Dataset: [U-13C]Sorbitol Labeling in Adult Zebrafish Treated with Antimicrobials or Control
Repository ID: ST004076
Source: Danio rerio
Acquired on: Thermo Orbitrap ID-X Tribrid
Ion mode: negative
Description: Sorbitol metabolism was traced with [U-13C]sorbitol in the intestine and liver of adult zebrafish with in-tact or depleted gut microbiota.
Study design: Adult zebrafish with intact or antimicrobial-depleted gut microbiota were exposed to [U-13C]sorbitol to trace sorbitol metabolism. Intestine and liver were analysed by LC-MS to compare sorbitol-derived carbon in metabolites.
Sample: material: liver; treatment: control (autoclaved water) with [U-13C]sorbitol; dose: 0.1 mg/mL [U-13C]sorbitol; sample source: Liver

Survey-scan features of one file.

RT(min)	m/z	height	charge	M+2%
15.90	112.986	4.3e5	-	-
15.95	112.986	4.2e5	-	-
15.99	112.986	4.5e5	-	-
16.04	156.946	3.1e5	-	-
16.11	119.035	6.5e5	1	-
16.11	112.986	4.4e5	-	-
16.11	89.025	1.3e5	1	-
16.20	156.946	3.1e5	-	-
16.21	141.017	6.6e5	-	-
16.22	89.024	1.3e5	-	-
16.23	112.986	4.2e5	-	-
16.27	112.986	4.5e5	-	-
16.29	112.986	4.4e5	-	-
16.29	89.025	1.3e5	-	-
16.34	112.986	4.5e5	-	-
16.35	141.017	6.7e5	-	-
16.37	89.024	1.2e5	-	-
16.38	119.035	7.0e5	-	-
16.38	112.986	4.4e5	-	-
16.40	119.035	6.9e5	-	-
16.41	112.986	4.3e5	-	-
16.46	112.986	4.4e5	1	-
16.46	89.024	1.3e5	-	-
16.49	141.017	6.4e5	-	-
16.51	89.024	1.3e5	1	-
16.55	89.024	1.3e5	-	-
16.65	141.017	6.6e5	-	-
16.67	112.986	4.6e5	-	-
16.67	89.024	1.4e5	-	-
16.70	156.946	2.9e5	-	-
16.73	89.025	1.3e5	1	-
16.76	141.017	6.7e5	-	-
16.79	112.986	4.5e5	-	-
16.84	112.986	4.6e5	-	-
16.85	89.024	1.3e5	1	-
16.87	112.986	4.4e5	-	-
16.87	89.025	1.3e5	-	-
16.94	89.024	1.4e5	-	-
16.96	119.035	7.0e5	-	-
16.99	112.986	4.5e5	-	-
